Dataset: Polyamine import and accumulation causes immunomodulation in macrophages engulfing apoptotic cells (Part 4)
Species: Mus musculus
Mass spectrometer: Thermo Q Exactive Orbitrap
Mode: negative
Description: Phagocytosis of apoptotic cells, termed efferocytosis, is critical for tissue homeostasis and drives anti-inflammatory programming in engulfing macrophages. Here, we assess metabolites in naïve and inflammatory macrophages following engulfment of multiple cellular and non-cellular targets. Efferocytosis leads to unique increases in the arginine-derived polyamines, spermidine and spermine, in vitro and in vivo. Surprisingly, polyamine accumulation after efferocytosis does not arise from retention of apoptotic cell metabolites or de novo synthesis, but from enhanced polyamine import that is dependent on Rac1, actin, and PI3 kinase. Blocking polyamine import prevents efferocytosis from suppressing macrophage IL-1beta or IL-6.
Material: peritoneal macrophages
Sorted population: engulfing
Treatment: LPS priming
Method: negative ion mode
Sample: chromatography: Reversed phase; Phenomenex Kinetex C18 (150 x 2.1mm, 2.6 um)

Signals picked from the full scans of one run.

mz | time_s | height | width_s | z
496.009 | 43 | 3.5e4 | 2 | -
765.983 | 43 | 3.3e4 | 9 | -
190.954 | 43 | 3.2e4 | 3 | -
480.933 | 43 | 2.8e4 | 3 | -
422.948 | 43 | 2.5e4 | 4 | -
314.968 | 43 | 1.5e5 | 7 | -
710.968 | 43 | 1.3e5 | 12 | -
382.956 | 43 | 1.3e5 | 8 | -
600.970 | 43 | 8.3e4 | 6 | -
748.944 | 43 | 5.5e4 | 5 | -
576.951 | 43 | 5.2e4 | 9 | -
898.935 | 43 | 4.9e4 | 3 | -
553.969 | 43 | 4.9e4 | 11 | -
436.964 | 43 | 4.8e4 | 7 | -
562.993 | 43 | 4.7e4 | 7 | -
658.953 | 43 | 4.7e4 | 9 | -
586.954 | 43 | 4.3e4 | 6 | -
912.951 | 43 | 3.9e4 | 10 | -
644.938 | 43 | 3.6e4 | 6 | -
176.983 | 43 | 3.5e4 | 7 | -
884.919 | 43 | 3.4e4 | 8 | -
412.945 | 43 | 3.2e4 | 7 | -
531.957 | 43 | 3.2e4 | 3 | -
322.000 | 43 | 3.1e4 | 2 | -
904.966 | 44 | 2.9e4 | 8 | -
725.986 | 44 | 2.9e4 | 9 | -
344.958 | 44 | 2.7e4 | 4 | -
99.976 | 44 | 2.4e4 | 6 | -
654.962 | 44 | 4.4e4 | 6 | -
519.976 | 44 | 4.0e4 | 9 | -
744.960 | 44 | 3.9e4 | 10 | -
649.988 | 44 | 3.8e4 | 8 | -
643.960 | 44 | 3.6e4 | 6 | -
223.030 | 44 | 2.8e4 | 6 | -
111.055 | 44 | 2.7e4 | 2 | -
778.955 | 45 | 7.3e4 | 12 | -
601.979 | 45 | 6.2e4 | 7 | -
126.055 | 45 | 2.1e4 | 7 | -
650.968 | 45 | 4.0e4 | 11 | -
643.983 | 45 | 2.9e4 | 7 | -
